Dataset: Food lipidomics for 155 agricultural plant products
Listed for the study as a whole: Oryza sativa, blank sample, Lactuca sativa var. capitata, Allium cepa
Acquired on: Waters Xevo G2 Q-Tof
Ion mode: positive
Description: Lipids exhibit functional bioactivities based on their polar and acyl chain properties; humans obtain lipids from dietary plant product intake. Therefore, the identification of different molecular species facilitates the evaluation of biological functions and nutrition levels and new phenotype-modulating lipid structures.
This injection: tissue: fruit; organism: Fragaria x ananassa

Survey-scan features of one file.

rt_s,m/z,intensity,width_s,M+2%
582,207.159,2.2e2,4,-
583,994.896,6.9e2,4,-
583,960.888,4.1e2,1,-
583,762.631,2.6e2,11,-
583,142.121,2.2e2,4,-
583,114.092,3.5e2,3,-
583,762.609,2.2e2,3,-
583,190.951,4.2e2,1,-
583,880.816,4.0e2,3,-
583,129.102,3.8e2,9,-
583,279.158,2.9e2,8,-
583,987.916,2.8e2,2,-
583,1074.969,2.4e2,2,-
584,149.932,9.0e2,1,-
584,994.849,6.9e2,1,-
584,111.091,5.6e2,7,-
584,899.797,3.9e2,2,-
584,301.214,3.5e2,8,-
584,766.740,2.7e2,3,-
584,1035.905,2.2e2,2,-
584,188.957,7.0e2,6,-
584,986.954,4.5e2,2,-
584,996.869,3.7e2,2,-
584,997.925,3.4e2,2,-
584,881.834,2.8e2,2,-
584,128.107,5.7e2,4,-
584,971.881,5.1e2,2,-
584,909.860,4.3e2,2,-
584,155.117,3.0e2,2,-
584,149.929,6.0e2,6,-
584,1037.916,2.5e2,2,-
584,767.754,2.2e2,3,-
585,170.131,8.7e2,12,-
585,995.881,8.3e2,5,-
585,994.881,7.7e2,2,-
585,142.124,2.8e2,3,-
585,949.887,8.9e2,8,-
585,946.872,6.0e2,4,-
585,894.748,4.5e2,7,-
585,1021.885,3.1e2,5,-
585,114.090,3.0e2,4,-
585,881.817,2.7e2,3,-
585,896.790,2.4e2,3,-
585,199.171,2.3e2,2,-
585,409.382,4.2e2,6,-
585,909.881,2.5e2,8,-
585,987.822,8.8e2,5,-
585,149.027,7.6e2,7,-
585,1022.936,5.7e2,4,-
585,1098.968,4.6e2,1,-
585,1052.925,4.3e2,6,-
585,893.729,3.7e2,3,-
585,912.837,3.5e2,6,-
585,392.282,3.5e2,5,-
585,919.813,3.0e2,3,-
585,279.149,2.5e2,7,-
586,911.786,6.1e2,5,-
587,909.843,6.8e2,7,-
587,988.872,4.4e2,5,-
587,911.812,4.3e2,6,-
587,171.147,4.3e2,6,-
587,921.878,3.4e2,6,-
587,898.775,3.1e2,6,-
588,987.838,6.8e2,5,24
588,638.671,6.8e2,4,-
588,1099.960,4.4e2,5,-
588,939.798,2.7e2,10,-
589,1034.918,3.1e2,6,-
589,156.137,2.8e2,8,-
590,938.813,8.6e2,5,-
590,962.890,3.4e2,7,-
590,1003.904,7.3e2,6,-
590,977.895,4.4e2,7,-
590,1038.909,3.8e2,3,-
590,1021.917,2.5e2,5,-
591,1048.949,1.0e3,10,-
591,169.138,4.0e2,6,-
591,1014.879,3.8e2,3,-
591,137.107,2.9e2,9,-
591,897.769,2.8e2,6,-
592,998.903,4.2e2,5,-
592,195.123,4.1e2,3,-
592,1062.977,3.7e2,7,-
592,151.125,2.9e2,7,-
592,167.032,2.6e2,5,-
592,1003.924,5.4e2,6,-
592,129.105,3.4e2,6,-
592,1014.942,2.5e2,3,-
593,1013.916,7.7e2,3,-
593,1049.966,6.9e2,8,-
593,976.834,2.4e2,6,-
593,963.863,2.2e2,3,-
593,1002.905,8.7e2,11,-
593,962.907,3.8e2,6,-
593,986.924,3.0e2,9,-
593,1040.915,2.6e2,4,-
594,190.963,6.1e2,3,-
594,139.120,4.1e2,9,-
594,207.157,3.3e2,4,-
594,1006.916,2.6e2,8,-
594,1012.904,9.3e2,5,-
594,167.036,5.9e2,3,-
594,155.118,5.0e2,2,-
594,1007.889,2.7e2,3,-
595,397.383,7.0e2,8,-
595,1016.927,3.8e2,4,-
595,696.668,2.6e2,6,-
595,142.121,2.2e2,11,-
595,392.287,4.6e2,8,-
595,427.376,4.2e2,12,-
595,128.110,4.1e2,8,-
596,988.919,3.7e2,5,-
597,1008.896,6.6e2,5,-
597,697.669,3.1e2,7,-
597,1014.914,5.8e2,4,-
597,171.150,5.0e2,8,-
597,1029.936,4.7e2,4,-
597,183.153,2.8e2,5,-
598,171.143,4.3e2,4,-
598,1089.975,2.9e2,3,-
599,149.023,1.0e3,8,-
599,1074.968,6.0e2,4,-
599,964.832,6.4e2,9,-
599,896.779,4.4e2,2,64
599,1009.894,4.1e2,4,-
599,980.805,3.1e2,4,-
600,195.126,2.4e2,4,-
600,279.149,4.4e2,2,-
600,428.376,2.3e2,3,-
600,1075.962,5.8e2,2,-
600,1074.945,4.9e2,7,-
601,1014.916,2.4e2,2,-
601,450.358,2.8e2,3,-
602,921.856,2.9e2,1,-
602,973.874,2.8e2,2,-
602,1037.936,6.3e2,1,-
602,114.093,2.8e2,5,-
602,1010.884,2.6e2,2,-
602,114.090,6.5e2,2,-
602,1088.986,3.8e2,5,-
602,973.910,3.1e2,2,-
602,170.131,1.0e3,6,-
602,948.874,4.9e2,6,-
602,155.114,4.3e2,3,-
602,139.123,4.3e2,5,-
602,142.121,2.4e2,3,-
603,190.957,7.4e2,8,-
603,1026.924,5.6e2,1,-
603,125.107,5.4e2,8,-
603,207.156,3.3e2,4,-
603,171.145,2.5e2,3,-
603,188.958,7.8e2,15,-
603,1038.941,4.2e2,2,-
603,279.154,2.8e2,4,-
603,279.166,2.3e2,3,-
603,158.150,2.3e2,5,-
603,756.555,4.0e2,2,-
603,137.108,2.6e2,4,-
603,1089.005,2.4e2,5,-
603,898.799,2.2e2,2,-
604,920.860,5.5e2,3,-
604,963.825,6.1e2,4,-
604,301.211,3.1e2,7,-
605,1013.934,5.6e2,2,-
605,1029.927,4.5e2,4,-
605,199.167,4.2e2,2,-
605,118.083,3.4e2,2,-
605,1012.948,4.6e2,3,-
605,1059.996,4.3e2,2,-
605,1054.926,4.0e2,2,-
605,979.841,3.8e2,2,-
605,688.480,2.8e2,1,-
605,1014.906,2.2e2,2,-
605,188.954,7.8e2,2,-
605,125.107,7.3e2,2,-
605,170.127,7.0e2,4,-
605,427.376,5.5e2,4,-
605,988.930,4.1e2,2,-
605,1015.956,2.6e2,2,-
605,1030.899,2.5e2,3,-
605,1028.940,8.1e2,8,-
605,171.150,7.6e2,6,-
605,190.961,5.4e2,4,-
605,1074.944,4.5e2,2,-
605,419.316,3.3e2,2,-
606,963.845,4.9e2,4,-
606,114.092,4.5e2,3,-
606,1058.919,3.4e2,4,-
606,988.900,2.4e2,2,-
606,1005.825,5.7e2,5,-
607,1012.924,9.1e2,5,-
607,990.853,6.2e2,8,-
607,910.829,5.0e2,4,-
607,961.898,3.8e2,5,-
607,1102.961,2.4e2,6,-
608,1100.981,6.5e2,4,-
608,199.172,3.0e2,4,-
608,1115.987,2.7e2,4,-
608,450.347,2.7e2,4,-
608,1040.908,2.6e2,6,-
